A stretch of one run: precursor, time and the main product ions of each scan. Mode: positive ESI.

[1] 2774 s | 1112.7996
(227.2396,21); (255.2518,76); (255.8858,6); (283.3223,100); (1096.0626,36)

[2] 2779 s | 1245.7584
(373.3130,20); (391.3726,17); (411.4982,18); (412.4423,40); (469.4352,18); (525.2997,33); (579.5424,27); (584.4426,30); (739.1760,20); (750.7455,22); (758.6844,18); (862.9978,78); (873.8584,18); (881.0039,54); (969.0422,45); (1042.9325,100); (1058.9929,20); (1088.3103,46); (1092.7843,24); (1104.1788,86); (1114.9686,21); (1116.2177,49); (1122.2362,29); (1132.1147,43); (1146.1083,28); (1176.0745,40); (1186.2162,39); (1228.1129,52)

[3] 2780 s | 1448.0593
(459.4952,8); (532.9276,18); (589.6387,20); (609.2990,17); (639.7897,23); (656.9675,7); (663.0044,19); (698.6929,44); (703.4567,24); (744.8218,10); (766.1974,16); (772.7978,100); (773.8022,11); (882.7189,7); (899.8053,8); (906.0518,12); (919.9666,9); (1079.9020,36); (1085.0491,15); (1157.6615,12); (1165.7416,18); (1272.4496,9); (1361.4255,55); (1362.1582,22); (1388.2941,18); (1391.7036,7); (1402.4272,42); (1441.4244,10)

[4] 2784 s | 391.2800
(149.0661,79); (167.1274,21); (279.2636,100)

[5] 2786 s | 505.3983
(151.1985,9); (191.2272,7); (265.3326,9); (291.1642,7); (305.7131,10); (392.4024,7); (393.4475,13); (403.7055,7); (405.6686,10); (429.4538,6); (431.6890,11); (445.6744,35); (449.4429,100); (460.5033,9); (464.5636,8); (470.4441,10); (473.5769,21); (475.9679,8); (477.7657,7); (488.5382,40); (497.1857,40)

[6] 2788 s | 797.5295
(95.0851,9); (120.9657,100); (122.9693,9); (127.9990,6); (184.0730,56); (195.0021,12); (197.8856,5); (208.8305,6); (227.1980,8); (301.9200,6); (305.9806,43); (337.2722,39); (338.2758,63); (339.2868,66); (340.2917,83); (341.2943,38); (359.2509,9); (360.2579,10); (361.2672,8); (362.2766,10); (457.2333,32); (458.2341,53); (459.2408,59); (460.2499,48); (461.2538,39); (625.5176,20); (699.5486,7); (784.1132,7)

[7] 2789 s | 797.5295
(306.1711,8); (361.3378,27); (431.4145,6); (432.4427,5); (457.3875,48); (458.3993,78); (459.4099,100); (460.4324,59); (461.4622,49); (485.4651,4); (550.7542,8); (625.8340,31); (656.8595,6); (685.8480,4); (699.9243,13); (705.8384,8); (723.8795,7); (737.7698,9); (738.7537,11); (739.9153,8); (754.7623,5); (761.7571,6); (779.7687,69); (780.9833,4); (797.5262,19)

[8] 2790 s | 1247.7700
(361.3740,66); (458.3329,48); (588.6124,38); (599.5777,93); (615.6279,55); (712.0131,32); (720.5961,46); (794.6066,61); (799.1187,60); (827.9172,65); (869.8149,45); (879.8948,35); (882.7872,39); (903.9573,31); (907.2921,64); (914.0408,88); (996.0032,51); (1009.0082,31); (1021.0239,71); (1022.7982,69); (1045.0675,100); (1061.1617,34); (1090.2156,46); (1094.3254,37); (1110.8817,72); (1203.9135,86); (1212.5587,34); (1231.3186,64)

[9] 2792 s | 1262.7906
(257.1487,14); (457.9883,10); (482.4457,11); (530.5271,11); (579.6200,27); (632.5487,20); (655.7148,12); (698.9039,18); (708.3783,11); (792.0148,14); (854.5820,48); (895.7411,57); (921.7407,17); (929.9479,24); (933.8903,10); (940.9911,32); (946.1415,33); (1078.1609,72); (1089.4989,55); (1203.3424,28); (1205.3607,14); (1214.2018,11); (1215.6261,48); (1217.0841,24); (1227.4127,27); (1234.9337,21); (1245.5255,55); (1253.6713,100)

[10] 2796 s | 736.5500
(95.0850,5); (184.0727,100); (185.0766,11); (186.0769,5); (551.4921,15)

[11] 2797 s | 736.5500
(549.6920,16); (550.7048,22); (551.6744,100); (678.7092,14); (718.7943,5)

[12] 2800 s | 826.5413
(184.1679,65); (200.2234,11); (470.4453,5); (560.6422,7); (599.8180,7); (641.8021,4); (739.7389,13); (766.8116,9); (767.8944,22); (768.8049,6); (791.7706,8); (792.8260,10); (797.2247,5); (808.7985,100); (809.6310,15)

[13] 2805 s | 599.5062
(269.2463,6); (311.3611,18); (313.3560,100); (314.2736,4); (339.3818,19); (581.6739,6)

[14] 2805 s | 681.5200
(184.0728,100); (185.0765,39); (186.0771,31); (187.0807,5)

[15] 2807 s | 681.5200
(184.1681,100); (185.1437,40); (186.1653,27)

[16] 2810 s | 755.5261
(184.2074,18); (339.3826,17); (509.6952,4); (527.7276,5); (555.5942,5); (569.6516,7); (601.7593,8); (614.8372,8); (663.6709,29); (681.7277,58); (696.7257,8); (697.8497,13); (737.7510,100); (738.7910,7); (747.2692,5)

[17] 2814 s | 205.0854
(121.0033,22); (135.0826,14); (163.1923,100); (164.0075,10)

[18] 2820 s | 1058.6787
(413.5031,6); (522.0261,6); (554.7480,12); (569.6267,4); (572.7479,100); (615.7122,4); (670.7781,6); (688.8817,8); (689.5514,4); (699.0657,6); (724.6158,5); (734.6351,27); (735.2678,4); (756.9041,4); (763.7416,4); (810.0076,6); (815.2678,6); (837.7335,4); (895.4838,5); (896.9395,37); (922.3809,5); (939.8229,8); (973.9510,4); (977.9620,13); (983.0703,4); (999.0155,5); (1041.0223,19); (1042.2147,17)

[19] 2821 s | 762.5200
(155.0099,6); (184.0728,100); (185.0764,12); (186.0772,5); (577.5087,5)

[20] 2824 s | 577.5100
(238.2879,8); (239.2607,6); (265.3300,7); (319.3825,6); (320.3778,6); (322.4020,5); (339.4082,67); (340.3985,100); (341.3832,26); (464.5593,11); (502.6600,5); (559.6733,5)

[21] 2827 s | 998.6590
(512.6968,100); (674.1316,7); (674.8268,21); (836.8099,53); (980.8695,11); (981.8560,6)

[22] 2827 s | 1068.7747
(227.1999,97); (255.2310,79); (283.2625,100)

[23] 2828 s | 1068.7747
(227.2423,39); (255.2557,50); (283.3055,100); (284.0219,6); (1051.9360,19)

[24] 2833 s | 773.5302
(184.1595,28); (337.3265,13); (363.4298,8); (588.6725,33); (601.8241,48); (619.8011,7); (632.8201,9); (660.8380,14); (675.7998,20); (681.7733,15); (686.6605,8); (713.8074,6); (714.8425,18); (715.9305,6); (737.7738,27); (742.0323,5); (754.8922,16); (755.8207,100); (756.8606,16); (762.1451,7)

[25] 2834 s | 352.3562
(111.1281,49); (137.0866,35); (163.1525,32); (165.9339,40); (180.1503,34); (181.0669,27); (184.1664,83); (219.1881,40); (234.8542,27); (239.8216,27); (292.3666,77); (297.2845,41); (306.7961,53); (308.3512,35); (333.7220,100)

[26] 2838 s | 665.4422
(184.2086,6); (478.8326,5); (541.7509,11); (552.6118,9); (553.6371,15); (591.6606,5); (605.5654,8); (607.5565,100); (608.6212,49); (609.6047,94); (646.9711,11); (647.7857,28); (648.6666,6)

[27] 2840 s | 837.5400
(184.2060,16); (473.5308,6); (475.3831,11); (477.4668,7); (481.4322,13); (498.4133,7); (499.4317,30); (501.3323,7); (512.6995,7); (513.7562,7); (547.7441,43); (548.7003,100); (575.8198,5); (577.8602,10); (588.7467,5); (616.7917,6); (625.7994,5); (652.8586,6); (674.9600,7); (743.6782,6); (752.8373,6); (763.8625,5); (778.8545,32); (779.9525,45); (803.7341,5); (805.8127,5); (819.9200,42); (820.9845,7)

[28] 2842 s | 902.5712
(133.0857,12); (184.0729,23); (199.1667,10); (200.9419,6); (227.1998,100); (228.2028,25); (235.2666,6); (240.0792,5); (255.2290,12); (284.9220,5); (307.2119,6); (307.7377,7); (308.9702,9); (335.9814,6); (425.2595,5); (449.2150,6); (494.0651,6); (527.7202,5); (817.4904,23); (835.4111,7)

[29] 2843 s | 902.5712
(227.2623,69); (309.1288,13); (590.6403,12); (625.8213,15); (642.4330,10); (648.6365,12); (660.6921,11); (689.9553,11); (694.8838,17); (708.7188,11); (717.0286,13); (717.9125,38); (722.6891,15); (783.9784,13); (790.7809,21); (815.7942,10); (817.8807,69); (818.5161,15); (821.9845,12); (844.9541,22); (845.8372,15); (866.9031,15); (867.9458,10); (869.0256,24); (871.0560,20); (884.8735,100); (885.9541,12); (894.1410,11)

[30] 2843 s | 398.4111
(113.1094,16); (141.0062,4); (199.2028,4); (274.0395,5); (283.3008,24); (295.3222,5); (299.3537,14); (300.8204,8); (322.8790,5); (328.7845,5); (356.7263,4); (364.3300,4); (381.4606,100); (382.1443,11)

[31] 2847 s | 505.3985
(167.1208,14); (193.1858,38); (195.0448,21); (237.2831,16); (255.2458,30); (259.2762,17); (270.2694,11); (281.0398,17); (296.3205,21); (299.0134,18); (311.3610,12); (337.7369,25); (375.2980,11); (378.7849,10); (388.1301,10); (393.4743,10); (407.8659,11); (431.7162,37); (445.6519,18); (446.3203,13); (448.5270,19); (449.6927,38); (459.9862,44); (463.6649,16); (473.5585,49); (486.7843,100); (488.5576,65); (489.3708,15)

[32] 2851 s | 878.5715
(287.0954,100); (307.3518,6); (309.3704,12); (483.5197,5); (573.6823,5); (576.6981,5); (595.1639,6); (599.6049,5); (615.7611,5); (623.6304,7); (665.2705,5); (693.8451,9); (735.1801,5); (766.8760,7); (788.9900,5); (792.6915,6); (793.7191,11); (801.7849,7); (807.8938,5); (816.0364,6); (818.1298,10); (818.9092,6); (819.8590,13); (820.8390,12); (842.9537,6); (846.8809,13); (860.8185,34); (861.8917,22)

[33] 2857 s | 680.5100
(184.0728,100); (185.0763,29); (186.0770,13)

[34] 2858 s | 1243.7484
(237.8253,8); (258.2678,9); (279.0004,17); (436.9514,8); (575.6959,12); (607.6726,9); (662.9310,11); (844.1597,17); (860.0270,10); (889.8882,20); (893.3854,9); (904.0637,17); (912.7540,19); (918.7012,10); (930.0223,30); (930.8927,34); (952.9951,35); (973.8671,9); (1005.1426,10); (1086.3046,18); (1172.0708,9); (1182.7140,14); (1186.1365,9); (1195.7296,10); (1199.1298,17); (1224.0667,14); (1225.2922,16); (1226.1456,100)

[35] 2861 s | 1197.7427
(335.3611,29); (425.3937,47); (597.6451,44); (604.5394,57); (629.4478,28); (660.8640,32); (709.6410,28); (775.4733,55); (792.0280,34); (799.7559,44); (814.4893,56); (884.9668,48); (892.7028,42); (916.8652,100); (927.0874,75); (934.9847,39); (945.1442,49); (952.5800,30); (955.8047,45); (1038.9100,94); (1097.2217,28); (1128.8632,67); (1138.2290,36); (1156.7753,57); (1162.4077,29); (1180.0754,27); (1181.2456,74); (1182.1644,53)

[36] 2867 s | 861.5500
(299.1758,6); (313.3270,6); (479.4758,12); (483.4647,8); (497.4162,32); (499.4709,9); (501.3810,21); (519.5317,16); (525.5209,6); (575.7522,19); (579.4297,12); (581.4869,7); (599.7386,7); (600.7072,18); (601.6742,100); (602.8585,7); (603.7516,5); (619.5168,6); (676.9126,34); (750.5315,10); (760.4993,6); (776.7317,5); (787.8613,5); (800.8390,9); (802.1766,11); (803.6880,8); (843.7812,52); (844.8275,16)

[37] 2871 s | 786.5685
(184.1395,100); (184.8753,9); (601.7692,71); (645.8286,25); (701.8958,4); (726.8451,10); (727.9553,6); (728.8481,22); (768.8098,15)

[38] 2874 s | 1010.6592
(427.4113,10); (438.3882,7); (506.6649,29); (507.8471,6); (524.8605,10); (570.8455,7); (601.8673,7); (683.7516,6); (685.8662,14); (686.8005,5); (719.1000,6); (754.6571,5); (760.7903,6); (770.8563,5); (771.8900,12); (807.9894,6); (831.1145,26); (867.8147,5); (884.8013,8); (916.7383,7); (934.7709,4); (951.3447,7); (951.9978,10); (961.8805,12); (978.9989,4); (991.6877,6); (992.9558,100); (1001.5568,7)

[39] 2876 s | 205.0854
(98.9423,11); (111.1481,19); (136.1331,23); (142.1834,8); (145.1430,12); (159.1068,33); (161.0594,16); (162.0837,45); (163.0793,100); (177.2033,7); (196.0448,10)

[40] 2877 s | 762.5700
(184.1362,10); (575.7323,11); (576.7405,17); (577.7620,100); (621.7525,13); (704.7429,24); (744.8802,4)

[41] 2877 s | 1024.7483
(227.2000,99); (255.2311,92); (283.2626,100)

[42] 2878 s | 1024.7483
(255.3003,60); (255.9345,5); (283.3412,100); (1008.0056,18)

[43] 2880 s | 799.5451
(184.1429,14); (476.4867,4); (493.8044,5); (614.8335,8); (615.7740,6); (627.7408,56); (683.9758,4); (701.8470,36); (707.8622,11); (712.9209,7); (726.1244,4); (739.7253,6); (740.8109,27); (743.7115,9); (763.9398,18); (781.8091,100); (782.7958,8)

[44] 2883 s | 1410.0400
(704.8372,86); (705.7905,100); (706.7701,21); (718.7777,11); (719.8036,15); (887.8372,5); (888.8770,6); (1350.3453,6)

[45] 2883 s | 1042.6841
(538.7410,19); (556.7390,100); (718.7448,27); (821.6461,6); (880.2041,9); (880.9720,32); (951.9375,20); (1025.0688,6)

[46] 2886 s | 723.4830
(95.0853,4); (133.0852,5); (146.9813,9); (184.0727,100); (185.0766,18); (309.2786,16); (450.2971,13); (476.3107,15); (540.4738,66); (564.0629,4); (664.4655,39)

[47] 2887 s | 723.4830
(364.4491,10); (365.4301,4); (390.4620,19); (538.8198,7); (540.8778,5); (609.5892,10); (610.2894,7); (663.6461,9); (664.7095,100); (665.7506,6); (704.8253,13); (705.7825,36); (706.7631,6)

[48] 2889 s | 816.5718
(184.2229,15); (197.2470,5); (307.2987,4); (406.3691,4); (477.4413,4); (568.7228,5); (630.9292,6); (631.7243,59); (638.7284,4); (678.8795,5); (703.7314,9); (716.0782,5); (728.8824,5); (757.8121,8); (780.8279,10); (782.9486,17); (798.9141,100); (799.8661,19); (805.2327,5)

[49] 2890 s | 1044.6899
(538.7802,12); (539.7310,11); (540.8439,17); (556.7031,66); (557.8180,84); (558.7029,100); (559.3932,7); (718.9041,11); (719.8690,26); (720.8287,33); (881.3668,16); (882.2737,34); (882.9335,60); (954.0173,10); (1026.9725,19)

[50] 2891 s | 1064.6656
(902.9115,100); (903.9109,29)

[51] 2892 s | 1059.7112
(323.3651,19); (377.3600,18); (498.3726,37); (503.2553,14); (548.1602,14); (556.3749,37); (651.6318,21); (659.9423,19); (679.4673,17); (689.6013,19); (690.6472,52); (712.6733,20); (741.8618,17); (752.8580,15); (764.7914,72); (781.7407,17); (792.6182,18); (838.8145,58); (913.0284,23); (939.9419,21); (940.9904,100); (947.0483,19); (984.0122,15); (1000.1259,32); (1022.9335,19); (1024.2416,15); (1025.4534,41); (1041.9723,83)

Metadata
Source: Homo sapiens
Acquired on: LTQ Orbitrap Velos
Treatment: icMERS-CoV infection
Method: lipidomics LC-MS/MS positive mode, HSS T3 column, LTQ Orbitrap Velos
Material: primary human airway epithelial cells
Time: 12 h
Data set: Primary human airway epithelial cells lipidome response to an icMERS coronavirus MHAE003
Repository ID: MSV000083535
